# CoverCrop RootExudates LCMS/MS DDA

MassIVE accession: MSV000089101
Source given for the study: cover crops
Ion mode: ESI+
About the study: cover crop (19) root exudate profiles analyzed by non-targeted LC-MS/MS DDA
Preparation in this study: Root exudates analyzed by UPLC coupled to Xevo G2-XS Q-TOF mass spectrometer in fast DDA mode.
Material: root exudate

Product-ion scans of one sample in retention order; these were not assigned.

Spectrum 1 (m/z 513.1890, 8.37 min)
226.059;999|126.011;670|289.160;260|220.101;257|290.124;237|350.239;205|324.161;195|121.102;189|315.178;176|103.067;172|398.218;169|495.249;166|497.228;163|305.147;159|124.083;154|431.745;151|139.015;140|273.148;140|287.166;137|383.189;137|496.227;133|407.306;130

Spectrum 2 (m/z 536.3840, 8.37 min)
372.291;999|149.096;690|327.156;241|493.264;234|121.105;177|373.288;159|496.237;146|149.110;130|192.170;128|493.287;125|199.152;103|353.090;99|268.113;95|519.305;92|178.159;82|493.244;79|354.283;77|435.197;77|276.179;74|105.073;72|195.065;72|289.120;72

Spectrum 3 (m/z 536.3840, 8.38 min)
372.289;999|149.096;859|327.165;693|131.087;405|372.308;316|372.247;287|518.325;271|493.234;260|327.151;249|355.260;239|453.151;235|372.266;232|217.136;226|495.233;222|121.107;197|131.080;193|454.143;190|519.287;187|322.896;180|132.097;177|493.262;164|498.720;158

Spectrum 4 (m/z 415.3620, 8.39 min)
296.297;999|297.301;273|208.188;58|249.126;52|264.174;49|241.126;43|374.203;43|320.159;42|147.081;41|259.130;38|342.200;37|357.250;37|259.139;36|232.136;36|255.150;33|292.162;32|135.116;31|259.025;31|271.174;31|273.154;30|149.065;30|338.209;30

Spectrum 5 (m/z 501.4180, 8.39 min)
337.320;999|338.329;206|238.224;85|378.160;39|238.213;39|457.258;34|134.077;30|455.268;29|456.236;28|115.082;26|228.058;26|460.205;26|169.078;25|322.309;25|263.109;24|380.223;23|100.114;23|338.273;21|304.112;21|391.674;20|149.098;20|265.109;20

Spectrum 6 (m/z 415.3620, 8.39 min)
296.295;999|297.296;178|205.121;162|291.160;133|297.308;132|373.220;108|235.174;78|260.146;78|146.096;75|149.098;73|286.969;71|123.076;68|211.086;65|222.166;65|135.082;61|315.129;61|207.142;54|287.092;54|252.183;53|133.101;51|219.173;51|358.147;51

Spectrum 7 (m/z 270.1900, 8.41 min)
199.136;999|198.128;534|185.120;505|252.173;474|213.147;130|212.143;108|171.107;94|173.095;89|184.112;86|253.174;81|200.142;75|184.121;70|186.127;64|81.072;63|200.153;62|200.100;59|255.205;52|227.174;50|210.131;44|241.177;42|237.149;38

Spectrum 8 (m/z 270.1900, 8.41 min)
199.137;999|185.121;783|198.130;472|252.174;276|213.151;203|186.126;108|184.119;87|227.165;87|200.136;85|184.109;84|214.156;83|212.144;77|237.155;76|241.185;73|255.191;72|253.182;67|196.110;65|111.113;46|175.129;46|254.112;45|171.113;42

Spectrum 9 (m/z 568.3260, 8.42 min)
121.068;999|86.102;844|153.098;801|347.193;689|133.082;648|177.111;603|279.161;603|133.095;602|201.102;594|269.153;579|165.093;474|530.771;448|89.059;441|198.200;439|105.074;428|117.077;422|315.137;405|241.156;396|236.126;387|508.143;387|149.096;379|105.068;349

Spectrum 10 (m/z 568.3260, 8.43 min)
165.102;999|441.215;876|177.137;863|131.091;849|392.144;784|341.090;771|487.055;771|121.062;745|165.090;701|550.264;680|527.187;655|369.172;653|133.089;640|551.347;614|255.142;601|506.361;601|559.286;601|449.235;588|209.115;575|246.072;562|346.134;562|525.238;562

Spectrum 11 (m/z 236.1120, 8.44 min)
221.122;999|208.116;277|207.105;101|220.112;48|206.101;35|206.090;30|205.091;30|113.065;29|142.130;28|220.101;26|222.126;24|121.105;23|194.103;22|111.088;22|222.118;21|135.118;21|218.194;21|160.129;20|194.127;20|191.083;18|179.083;17|165.012;16

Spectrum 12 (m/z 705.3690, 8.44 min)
347.160;999|381.167;714|496.263;571|670.338;571|252.166;516|687.413;516|541.477;505|542.302;494|336.142;472|687.431;472|441.655;439|541.314;439|560.314;406|374.375;395|308.126;362|275.102;351|379.157;351|568.786;340|696.844;340|400.956;329|652.637;329|207.109;318

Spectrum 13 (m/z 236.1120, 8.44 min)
221.120;999|222.126;144|206.096;88|207.103;54|105.079;44|208.116;43|134.103;35|222.103;31|107.085;31|136.117;28|189.080;27|120.085;25|193.092;24|207.113;24|79.059;23|220.106;22|145.101;21|218.201;21|131.096;20|109.105;19|164.077;18|95.086;18

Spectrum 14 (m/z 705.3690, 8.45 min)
705.379;999|628.431;203|337.181;110|439.243;94|384.208;91|274.212;86|459.160;83|311.138;79|144.106;76|437.374;76|581.286;73|209.121;68|392.211;68|601.110;66|355.143;65|240.272;63|397.132;63|187.115;60|560.179;58|630.234;58|497.281;57|205.115;55

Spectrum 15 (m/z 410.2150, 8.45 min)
329.122;999|236.138;802|353.230;601|287.195;578|328.297;500|133.059;492|311.147;469|143.087;390|138.072;344|244.134;344|374.235;336|281.154;328|337.218;312|355.171;297|393.218;297|196.026;289|366.206;289|295.247;266|303.719;266|351.204;266|236.124;252|322.224;250

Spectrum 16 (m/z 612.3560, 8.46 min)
133.089;999|121.066;619|269.153;564|165.091;342|105.071;324|595.364;305|491.286;258|177.114;228|177.105;212|133.097;173|89.059;153|131.076;149|225.127;138|295.152;126|295.178;120|595.343;118|178.116;104|291.135;104|131.089;97|251.147;94|309.192;92|466.260;91

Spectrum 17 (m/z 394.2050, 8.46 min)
353.173;999|152.119;542|210.089;423|353.139;364|120.083;356|148.123;356|339.178;356|354.958;356|175.149;330|230.115;330|298.372;330|313.139;322|324.211;322|230.197;313|287.007;313|121.106;296|145.099;288|377.309;279|319.213;263|380.238;263|124.873;245|159.118;245

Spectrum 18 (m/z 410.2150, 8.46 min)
121.102;999|254.175;854|343.143;824|354.215;773|105.070;757|202.128;725|133.073;677|410.214;676|105.038;644|369.165;644|370.235;628|151.085;617|335.242;612|351.160;612|99.050;596|369.258;596|373.346;596|210.099;580|208.113;564|222.128;564|72.046;532|367.193;532

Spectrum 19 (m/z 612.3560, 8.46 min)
121.065;999|133.092;857|133.083;654|269.153;589|177.116;506|105.070;494|89.060;337|223.113;322|225.127;313|595.340;306|165.092;292|131.086;268|300.201;203|105.065;198|131.070;185|175.109;183|227.137;170|313.193;165|149.093;160|134.090;143|596.370;143|121.109;140

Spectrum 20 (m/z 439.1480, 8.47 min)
292.166;999|95.091;715|276.085;517|411.240;509|190.129;457|241.278;425|235.103;396|263.137;388|275.226;379|313.174;362|122.103;353|350.153;345|234.101;336|183.102;319|206.082;310|381.173;310|151.146;302|162.062;302|276.231;302|276.189;300|264.130;293|214.126;276

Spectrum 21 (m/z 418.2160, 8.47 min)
203.107;999|277.144;673|263.128;529|235.133;338|249.150;277|231.102;222|175.113;180|281.175;115|204.113;110|278.148;86|264.131;55|147.116;49|231.139;42|309.171;41|278.158;38|236.136;35|207.140;30|341.198;26|232.107;24|250.153;24|217.122;24|282.180;23

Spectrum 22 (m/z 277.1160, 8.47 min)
175.111;999|157.104;650|147.116;572|105.071;440|131.089;411|203.111;393|119.086;390|147.085;372|263.169;360|249.153;349|248.143;271|235.137;264|233.119;246|142.072;246|133.106;241|160.090;240|133.063;231|121.100;229|262.162;221|175.120;217|129.071;214|147.124;213

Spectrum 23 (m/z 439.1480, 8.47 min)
240.270;999|276.246;832|242.291;357|322.151;333|344.163;309|149.142;297|269.164;291|93.073;285|276.175;285|357.260;279|127.044;250|394.230;250|421.313;250|348.096;244|193.150;238|233.052;238|310.175;232|315.081;232|305.087;220|85.062;214|143.087;214|320.147;214

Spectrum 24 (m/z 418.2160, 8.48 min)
203.107;999|277.143;724|263.128;545|235.134;403|249.150;231|231.104;227|175.112;208|281.176;150|278.149;93|204.112;92|147.119;62|264.134;54|309.169;52|250.154;42|207.138;29|278.161;25|231.137;24|236.135;23|232.105;19|341.197;18|185.100;16|245.116;16

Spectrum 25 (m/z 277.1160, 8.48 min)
203.107;999|147.121;978|175.113;674|119.087;566|105.069;443|157.107;436|142.078;430|133.103;408|157.100;385|248.147;298|161.097;289|201.049;286|185.096;257|189.076;246|158.108;226|176.116;199|133.061;196|160.093;192|175.106;187|233.119;176|131.084;174|133.070;172

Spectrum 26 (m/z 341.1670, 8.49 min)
203.107;999|175.112;502|147.118;183|204.111;87|119.086;71|157.100;60|185.097;56|157.109;42|176.115;37|231.100;26|131.087;22|159.115;20|161.097;20|147.079;17|133.102;17|231.109;17|148.122;16|249.157;16|235.131;15|161.060;12|107.088;12|213.090;12

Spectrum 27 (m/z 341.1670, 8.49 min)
203.107;999|175.112;533|147.117;218|157.103;106|204.111;92|185.098;60|119.085;52|176.115;39|263.130;35|148.123;29|161.103;27|147.081;26|231.098;26|131.089;23|235.131;23|133.103;22|142.078;19|231.110;17|217.119;17|249.152;16|231.144;16|117.071;14

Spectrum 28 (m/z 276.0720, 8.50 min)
175.114;999|170.066;687|157.100;635|261.153;500|119.088;426|203.107;402|142.079;366|133.100;315|248.114;301|131.086;292|248.144;270|161.095;251|170.055;243|232.112;239|128.060;229|117.074;223|147.125;219|175.076;207|232.128;201|160.089;188|205.087;187|142.067;185

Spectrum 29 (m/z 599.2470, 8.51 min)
311.128;999|117.090;122|312.125;69|175.129;46|142.939;29|171.137;28|312.141;24|59.049;23|117.101;20|327.197;19|235.182;16|431.071;14|313.132;13|505.324;13|175.136;10|115.081;10

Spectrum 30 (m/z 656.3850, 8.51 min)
133.086;999|269.156;391|221.144;255|89.059;225|105.072;220|131.070;215|177.113;178|121.067;170|225.133;145|535.312;140|639.387;135|175.102;134|656.389;123|90.066;108|599.265;107|299.202;103|147.078;97|327.102;96|313.179;94|121.060;93|251.139;92|640.367;90

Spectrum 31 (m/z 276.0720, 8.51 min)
175.114;999|147.119;608|105.072;448|119.087;415|185.097;277|157.102;259|129.070;257|131.086;249|160.088;228|147.084;227|203.104;219|246.127;218|91.057;187|247.139;175|115.053;153|175.078;151|145.105;148|247.130;137|261.147;130|170.063;128|133.066;113|142.078;112

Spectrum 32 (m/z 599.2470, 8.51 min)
311.128;999|117.093;122|312.134;106|599.256;78|59.051;43|175.130;40|142.937;34|435.350;18|591.307;16|189.131;11|101.095;10|305.150;10

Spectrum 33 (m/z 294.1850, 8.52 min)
203.108;999|175.115;352|119.084;230|147.117;225|157.102;151|175.106;134|133.067;133|142.075;132|251.172;129|133.099;121|95.089;115|279.199;102|185.098;100|222.141;78|131.084;70|175.076;70|125.057;58|161.096;58|211.135;57|239.169;57|236.119;56|121.101;55

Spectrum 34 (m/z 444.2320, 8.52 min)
277.146;999|263.131;660|241.130;484|203.112;438|203.103;437|235.140;411|193.932;346|236.131;261|278.144;241|259.138;225|235.124;209|154.969;184|341.201;179|292.177;177|362.166;170|282.181;166|113.960;164|175.121;154|113.965;143|249.146;141|444.234;141|281.173;136

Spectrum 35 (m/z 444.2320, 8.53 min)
263.130;999|277.145;627|241.138;497|444.238;463|113.962;422|241.125;383|235.135;366|291.157;352|320.156;315|280.710;237|192.117;208|203.099;198|203.108;197|249.149;196|291.171;196|193.929;179|277.155;176|264.134;160|280.266;159|131.085;158|309.172;158|231.103;146

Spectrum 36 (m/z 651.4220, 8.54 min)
487.318;999|488.322;245|368.262;148|344.184;141|362.198;137|532.378;106|533.383;75|388.210;58|369.266;54|126.124;31|488.374;26|345.193;25|584.948;22|126.132;21|489.330;17|311.130;17|614.347;15|342.271;14|450.314;14|286.201;14|634.285;14|533.410;13

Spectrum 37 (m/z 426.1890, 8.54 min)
138.064;999|139.071;698|211.090;598|238.116;584|239.127;552|110.033;524|138.073;433|210.095;426|305.112;423|210.082;410|97.072;275|237.105;215|111.042;212|167.108;205|123.036;202|123.042;189|181.088;189|255.203;186|124.049;167|240.131;166|326.131;152|73.036;148

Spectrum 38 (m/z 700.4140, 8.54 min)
133.086;999|700.418;937|269.155;920|177.113;798|89.062;772|121.064;699|683.403;572|105.071;534|423.204;397|131.073;396|175.098;285|684.413;264|133.095;261|147.085;230|580.342;220|177.126;218|219.129;192|251.148;188|619.312;169|401.231;165|664.369;162|193.123;160

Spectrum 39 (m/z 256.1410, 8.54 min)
200.108;999|214.121;596|185.120;342|214.134;306|215.128;269|184.115;225|201.113;169|238.162;162|172.078;153|226.121;133|186.087;121|170.100;119|171.108;116|135.117;110|183.125;110|213.149;100|172.107;99|208.111;90|97.104;88|186.097;88|223.140;86|212.110;83

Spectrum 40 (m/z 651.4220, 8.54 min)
487.317;999|362.197;218|488.327;206|344.187;205|532.380;197|368.261;156|533.382;110|363.204;97|126.129;96|487.347;59|450.308;58|369.259;33|429.221;27|126.122;26|488.684;25|593.272;25|389.233;24|633.358;24|112.086;24|303.109;23|368.281;21|296.206;18

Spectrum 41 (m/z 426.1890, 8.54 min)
138.066;999|110.037;677|210.088;608|237.111;411|305.119;404|123.041;368|211.094;334|262.162;282|124.044;273|139.068;268|138.078;255|238.112;214|140.076;210|326.182;188|345.257;166|212.103;158|241.136;135|139.073;131|385.197;129|125.057;127|211.082;127|224.240;124

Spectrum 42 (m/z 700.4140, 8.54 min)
133.089;999|269.153;672|683.408;528|177.107;227|121.062;196|423.204;187|89.060;178|105.069;175|269.165;174|309.192;141|177.122;140|313.184;133|265.163;123|237.171;122|175.095;119|131.072;111|684.416;106|131.082;88|165.095;84|647.376;82|683.332;82|121.069;82

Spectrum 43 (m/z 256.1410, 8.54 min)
200.108;999|214.123;714|171.105;648|95.089;319|186.090;270|212.108;265|172.077;260|238.165;228|128.064;226|109.108;216|187.100;202|226.123;202|184.112;173|77.011;168|201.112;165|223.131;163|214.112;148|157.086;141|185.119;138|123.125;134|214.136;134|159.082;127

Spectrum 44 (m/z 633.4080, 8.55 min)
469.306;999|470.311;278|557.322;16|534.268;15|308.249;15|391.249;15|404.860;14|326.247;14|593.251;13|451.291;13|616.414;13|419.302;12|605.257;11|400.192;11|276.205;10|376.201;10|592.318;10|230.998;10|232.142;10|319.201;10|409.233;10

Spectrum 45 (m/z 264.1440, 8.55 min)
249.152;999|221.118;709|235.136;494|222.125;326|234.131;239|221.133;226|264.140;179|220.114;150|222.133;145|207.033;105|191.088;98|105.051;97|222.092;92|164.880;91|181.112;86|207.042;86|135.079;83|106.077;77|196.971;73|114.019;71|133.062;70|236.145;69

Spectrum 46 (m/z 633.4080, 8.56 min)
469.306;999|470.312;250|469.341;77|423.205;42|579.343;35|480.220;30|470.283;30|327.261;28|160.139;26|353.711;26|572.730;23|335.061;22|594.296;22|435.180;22|396.197;21|448.326;21|223.196;20|569.358;20|225.044;19|308.209;19|387.230;18|551.347;18

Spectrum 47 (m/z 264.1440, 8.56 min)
221.121;999|235.137;634|222.130;610|249.152;320|250.159;288|236.142;257|248.141;109|222.098;94|234.099;94|223.132;86|234.138;86|222.150;81|249.137;78|221.144;76|249.166;70|209.126;69|234.128;68|220.110;64|177.069;53|250.177;53|110.054;52|149.043;52

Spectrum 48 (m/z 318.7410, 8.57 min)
126.035;999|156.045;766|176.053;609|117.031;255|206.066;234|160.047;203|101.061;163|279.177;163|185.051;155|156.056;147|170.065;142|160.122;134|257.169;121|190.054;118|173.056;116|110.023;105|213.138;100|147.128;97|245.222;95|301.223;95|302.238;95|149.032;87

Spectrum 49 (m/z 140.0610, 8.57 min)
115.054;999|115.063;174|98.965;33|89.042;26|100.081;26|125.054;24|126.052;23|91.053;20|113.049;19|112.871;18

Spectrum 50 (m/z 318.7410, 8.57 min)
126.033;999|176.060;981|156.042;437|160.045;253|162.041;204|156.053;184|311.080;141|153.050;132|200.154;116|206.070;114|145.110;100|200.204;100|141.041;96|206.054;93|104.038;92|138.003;82|245.223;82|238.153;77|97.068;74|154.060;74|167.059;74|191.141;73

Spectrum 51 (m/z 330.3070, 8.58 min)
312.327;999|106.087;327|88.076;297|313.331;184|211.185;152|102.093;122|286.317;51|268.305;39

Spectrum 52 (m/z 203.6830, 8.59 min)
142.081;999|105.071;633|145.064;622|119.086;573|91.054;469|129.076;291|159.082;268|164.062;225|127.053;223|202.083;204|143.082;203|117.069;194|116.065;194|142.069;190|161.093;178|91.063;175|133.101;170|175.114;153|141.074;142|92.057;139|118.077;138|107.084;132

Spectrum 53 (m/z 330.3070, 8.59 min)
312.327;999|106.087;359|88.077;314|102.091;131|313.329;112|286.315;81|211.189;79|70.065;48|313.342;36

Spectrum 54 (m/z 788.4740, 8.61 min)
788.478;999|133.087;694|771.465;657|772.458;347|177.112;337|269.160;289|89.061;258|131.072;147|309.197;141|667.387;123|313.181;115|175.095;101|105.067;98|403.233;97|353.216;88|269.145;83|270.162;80|121.066;71|219.121;68|225.142;66|255.163;66|266.173;58

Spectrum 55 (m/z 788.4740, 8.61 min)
788.484;999|771.455;521|133.087;235|269.160;166|177.111;140|131.083;108|355.141;105|772.452;96|175.102;88|269.152;81|133.079;81|105.067;78|251.137;76|577.362;73|306.670;70|131.071;69|413.256;69|543.267;69|89.062;60|117.098;60|189.103;58|309.197;58

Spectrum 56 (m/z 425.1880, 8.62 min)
343.132;999|210.087;929|110.035;425|138.066;306|123.042;234|344.131;86|239.126;63|209.081;58|211.088;57|211.099;51|344.146;51|311.150;47|237.116;40|237.105;34|151.084;31|311.161;30|209.074;22|311.132;16|238.112;13|165.096;13|105.066;13

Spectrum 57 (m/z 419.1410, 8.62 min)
256.181;999|279.159;726|256.192;573|265.145;492|174.108;419|247.138;416|231.137;383|251.162;347|219.143;321|191.147;286|237.154;281|209.081;264|283.194;255|338.132;241|311.194;219|337.115;213|378.984;207|209.118;182|223.186;179|309.180;158|260.139;152|178.142;149

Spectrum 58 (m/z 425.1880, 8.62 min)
210.086;999|343.133;995|110.035;604|138.065;390|123.041;209|344.137;199|211.092;119|209.079;80|237.112;73|211.103;45|325.165;35|239.131;35|239.118;29|238.115;26|312.155;20|237.102;19|242.130;18|105.078;18|309.130;16|262.159;16|163.111;15|270.130;14

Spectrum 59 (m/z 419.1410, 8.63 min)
256.185;999|279.163;451|256.197;385|251.172;354|337.118;342|209.079;267|283.203;246|283.187;244|265.140;213|251.164;171|223.167;167|191.146;163|337.338;154|231.134;136|261.154;133|105.081;131|277.148;130|337.105;125|175.059;118|359.302;115|172.128;111|205.092;111

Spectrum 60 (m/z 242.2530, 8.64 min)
228.094;999|227.091;92|201.219;78|57.075;76|105.034;76|200.111;76|138.091;70|57.068;65|161.108;65|182.098;62|153.079;60|115.065;57|137.067;57|201.210;57|143.087;56|185.086;56|198.082;56|95.084;55|71.083;54|183.092;53|226.087;53|200.203;49

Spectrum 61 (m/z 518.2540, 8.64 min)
135.109;999|396.107;999|162.035;924|229.168;641|221.080;599|354.296;591|95.054;483|177.169;416|209.125;400|354.242;400|195.146;391|246.124;383|133.083;374|168.065;366|195.098;366|277.209;358|405.208;350|477.254;350|185.099;341|271.125;333|502.305;333|430.274;325

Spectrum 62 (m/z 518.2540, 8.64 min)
501.311;999|354.312;817|487.258;780|283.124;767|402.307;682|437.211;682|397.297;634|486.212;634|396.114;603|105.067;585|177.177;548|228.110;536|437.188;524|191.103;512|280.135;500|460.197;500|436.181;487|500.393;487|316.276;475|357.957;475|253.110;451|319.114;439

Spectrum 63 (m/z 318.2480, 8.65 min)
93.071;999|138.129;896|236.201;866|119.087;748|161.130;673|135.120;648|107.087;627|133.103;539|145.104;439|161.139;388|105.071;312|192.179;298|201.163;286|157.111;255|159.115;254|135.128;249|175.159;237|136.127;220|126.127;203|95.088;199|100.118;191|83.089;168
